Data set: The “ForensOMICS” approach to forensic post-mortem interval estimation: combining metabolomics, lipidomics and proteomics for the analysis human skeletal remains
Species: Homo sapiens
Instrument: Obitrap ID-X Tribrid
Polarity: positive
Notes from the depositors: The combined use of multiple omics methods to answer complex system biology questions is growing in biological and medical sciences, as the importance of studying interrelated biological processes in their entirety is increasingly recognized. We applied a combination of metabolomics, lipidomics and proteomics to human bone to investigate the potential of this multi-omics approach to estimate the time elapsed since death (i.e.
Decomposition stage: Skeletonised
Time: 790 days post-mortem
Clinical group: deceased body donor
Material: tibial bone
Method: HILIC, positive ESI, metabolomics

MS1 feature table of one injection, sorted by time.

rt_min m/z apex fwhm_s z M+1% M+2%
8.05 123.0548 1.0e5 6 - - -
8.05 129.1018 7.0e4 5 - - -
8.05 143.1174 4.8e4 5 - - -
8.05 159.1123 4.6e4 4 - - -
8.05 259.1757 4.6e4 5 - - -
8.06 570.2868 6.4e4 5 - - -
8.06 247.1103 5.1e4 4 - - -
8.07 126.0545 2.4e5 13 - - -
8.07 521.7709 5.7e4 6 - - -
8.08 696.3654 7.9e4 5 - - -
8.08 468.2805 6.5e4 5 - - -
8.08 589.2599 5.4e4 5 - - -
8.08 269.1712 4.6e4 6 - - -
8.08 771.2459 4.4e4 5 - - -
8.09 410.2029 1.1e5 3 - - -
8.09 585.2870 1.1e5 7 - - -
8.09 271.1756 1.0e5 3 - - -
8.09 330.2126 9.0e4 5 - - -
8.09 387.1871 7.7e4 5 - - -
8.09 356.2284 6.9e4 3 - - -
8.09 493.9839 6.3e4 7 - - -
8.09 713.9709 6.1e4 7 - - -
8.09 670.4466 5.9e4 3 2 51 -
8.09 529.2604 5.5e4 7 - - -
8.09 317.1810 5.3e4 4 - - -
8.10 132.1014 2.9e5 8 - - -
8.12 453.2090 1.6e5 8 1 16 -
8.12 384.1875 1.3e5 5 - - -
8.12 190.9114 5.2e4 5 - - -
8.12 277.1039 5.1e4 6 - - -
8.13 409.1830 1.6e5 8 1 17 -
8.13 541.2608 1.0e5 9 1 29 -
8.13 746.4486 5.2e4 5 - - -
8.13 702.4228 4.8e4 4 2 81 -
8.14 274.8724 1.2e5 4 - - -
8.14 122.9241 1.1e5 5 - - -
8.14 146.1049 1.1e5 5 - - -
8.14 313.8515 8.6e4 5 - - -
8.14 290.8463 7.3e4 4 - - -
8.14 206.8851 7.2e4 4 - - -
8.14 126.0657 7.1e4 5 - - -
8.14 262.1866 5.9e4 5 - - -
8.14 264.8437 4.6e4 5 - - -
8.14 422.1432 4.5e4 4 - - -
8.15 166.0857 3.2e5 8 - - -
8.15 120.0803 1.7e5 7 - - -
8.15 365.1569 1.5e5 8 - - -
8.15 371.2282 9.3e4 9 - - -
8.15 321.1301 9.3e4 8 - - -
8.15 203.1384 7.3e4 5 - - -
8.15 647.9313 7.3e4 6 - - -
8.15 625.9180 7.1e4 4 2 75 -
8.15 691.9574 7.0e4 5 2 85 -
8.15 258.8986 6.5e4 6 - - -
8.15 629.3129 6.3e4 8 - - -
8.15 636.3833 6.2e4 3 2 46 -
8.15 735.9831 6.1e4 7 2 78 -
8.15 758.4982 6.0e4 5 - - -
8.15 539.3833 5.8e4 4 - - -
8.15 581.8923 5.6e4 6 2 73 -
8.15 112.8953 5.3e4 5 - - -
8.15 673.3387 5.2e4 7 - - -
8.15 658.3960 4.9e4 4 - - -
8.15 268.1049 4.7e4 4 - - -
8.15 827.3546 4.5e4 3 - - -
8.16 497.2350 1.3e5 9 - - -
8.16 230.1492 7.6e4 5 - - -
8.17 669.9448 5.7e4 9 - - -
8.17 202.1544 5.4e4 5 - - -
8.18 280.1049 1.2e5 4 - - -
8.18 188.0700 1.0e5 5 - - -
8.18 205.0965 6.4e4 5 - - -
8.18 442.2652 5.7e4 5 - - -
8.19 368.1691 4.8e4 5 - - -
8.21 548.3918 9.2e4 9 - - -
8.21 264.1310 7.5e4 3 - - -
8.21 455.2242 6.8e4 6 - - -
8.21 242.9246 4.6e4 8 - - -
8.22 247.1280 1.7e5 5 - - -
8.22 172.1438 1.2e5 5 - - -
8.22 364.1972 6.5e4 5 - - -
8.22 427.1962 4.8e4 4 - - -
8.26 410.2027 2.6e5 4 1 24 -
8.26 117.1382 2.0e5 15 - - -
8.26 203.1383 1.9e5 4 - - -
8.26 813.5708 1.8e5 9 2 76 -
8.26 414.1976 1.5e5 4 - - -
8.26 372.2588 1.4e5 4 1 17 -
8.26 857.5960 1.1e5 4 - - -
8.26 230.1603 1.1e5 3 - - -
8.26 212.1386 1.1e5 5 - - -
8.26 753.4690 1.0e5 3 - - -
8.26 731.4568 9.6e4 15 1 37 -
8.26 653.3242 9.4e4 5 1 35 -
8.26 410.2504 8.8e4 4 - - -
8.26 502.1954 8.7e4 3 - - -
8.26 709.9449 8.4e4 3 - - -
8.26 330.2126 8.3e4 5 - - -
8.26 513.8873 8.1e4 2 - - -
8.26 772.6116 8.0e4 3 - - -
8.26 599.3785 7.9e4 10 - - -
8.26 712.5063 7.6e4 3 - - -
8.26 508.6584 7.5e4 6 - - -
8.26 467.3001 7.1e4 2 - - -
8.26 455.2604 7.1e4 2 - - -
8.26 799.5549 6.9e4 8 1 59 -
8.26 734.5196 6.9e4 8 - - -
8.26 349.1826 6.7e4 6 - - -
8.26 400.1827 6.5e4 6 - - -
8.26 436.1798 6.2e4 5 - - -
8.26 503.2214 6.1e4 4 - - -
8.26 491.8745 6.1e4 2 - - -
8.26 721.5050 6.1e4 8 1 63 -
8.26 920.6836 6.0e4 4 1 40 -
8.26 727.4077 5.9e4 3 - - -
8.26 865.5938 5.8e4 5 - - -
8.26 328.1605 5.8e4 4 - - -
8.26 432.1844 5.8e4 4 - - -
8.26 504.3369 5.7e4 5 - - -
8.26 614.3491 5.6e4 4 - - -
8.26 879.6091 5.5e4 4 1 70 -
8.26 386.2388 5.2e4 5 - - -
8.26 548.3624 5.2e4 4 - - -
8.26 861.6674 5.0e4 6 - - -
8.26 771.0487 5.0e4 6 - - -
8.26 775.9840 4.9e4 8 - - -
8.26 368.2288 4.8e4 5 - - -
8.26 584.3022 4.8e4 6 - - -
8.26 698.3815 4.7e4 3 - - -
8.26 570.2868 4.6e4 6 - - -
8.26 186.1118 4.6e4 5 - - -
8.26 629.4685 4.5e4 4 - - -
8.26 837.0885 4.5e4 5 - - -
8.26 644.4071 4.4e4 4 - - -
8.27 682.3501 4.7e4 6 - - -
8.28 306.8918 6.0e4 12 - - -
8.28 582.2866 4.7e4 4 - - -
8.29 352.1967 5.2e4 6 - - -
8.30 313.1973 1.4e5 5 1 15 -
8.30 169.0966 7.5e4 4 - - -
8.31 208.1050 5.3e4 4 - - -
8.32 131.1174 2.8e5 4 - - -
8.32 114.0909 1.5e5 4 - - -
8.32 329.1446 1.2e5 6 - - -
8.32 141.0766 7.7e4 4 - - -
8.32 301.1972 6.6e4 6 - - -
8.32 254.1127 6.3e4 6 - - -
8.33 132.1014 2.8e5 4 - - -
8.33 216.1336 1.5e5 5 - - -
8.34 462.2343 5.8e4 4 - - -
8.36 242.1604 8.3e4 5 - - -
8.36 819.5088 6.6e4 5 - - -
8.36 484.2393 6.5e4 7 - - -
8.36 923.6365 6.5e4 3 - - -
8.36 571.3434 6.4e4 3 - - -
8.36 437.2351 5.4e4 7 - - -
8.36 599.2478 4.7e4 5 - - -
8.37 202.1544 2.5e5 4 - - -
8.37 166.0833 1.2e5 3 - - -
8.37 328.2319 1.0e5 13 - - -
8.37 345.2126 9.8e4 3 - - -
8.37 144.5903 9.7e4 3 - - -
8.37 143.6142 9.1e4 3 - - -
8.37 284.2059 8.2e4 18 - - -
8.37 607.4285 5.9e4 2 - - -
8.37 342.2124 5.7e4 6 - - -
8.37 766.4078 5.4e4 4 2 77 -
8.37 672.3659 5.2e4 4 - - -
8.37 423.2233 5.0e4 5 - - -
8.37 651.4832 4.8e4 2 2 73 -
8.37 592.4181 6.7e4 3 - - -
8.37 368.2286 5.3e4 3 - - -
8.37 301.1862 5.3e4 4 - - -
8.37 599.8800 4.9e4 7 - - -
8.37 511.2503 4.4e4 5 - - -
8.38 173.4597 1.4e5 2 - - -
8.38 521.7710 4.4e4 13 - - -
8.40 711.5036 3.3e5 3 - - -
8.40 770.0471 3.2e5 3 - - -
8.40 261.1801 2.9e5 2 - - -
8.40 748.0343 2.9e5 3 2 62 -
8.40 557.4119 2.9e5 2 2 60 -
8.40 791.5582 2.8e5 3 1 75 -
8.40 549.9162 2.8e5 3 - - -
8.40 835.5838 2.6e5 3 1 33 -
8.40 645.9658 2.6e5 3 2 39 -
8.40 652.4095 2.6e5 2 1 37 -
8.40 117.7236 2.6e5 3 - - -
8.40 567.0257 2.5e5 4 - - -
8.40 726.5219 2.3e5 2 - - -
8.40 687.4308 2.2e5 3 2 63 -
8.40 621.3910 2.1e5 3 2 60 -
8.40 548.7255 2.0e5 3 - - -
8.40 327.2004 2.0e5 3 - - -
8.40 797.4970 1.9e5 3 - - -
8.40 416.2848 1.8e5 6 - - -
8.40 505.8904 1.8e5 3 - - -
8.40 665.4178 1.7e5 3 - - -
8.40 192.1376 1.7e5 3 - - -
8.40 709.4436 1.6e5 3 - - -
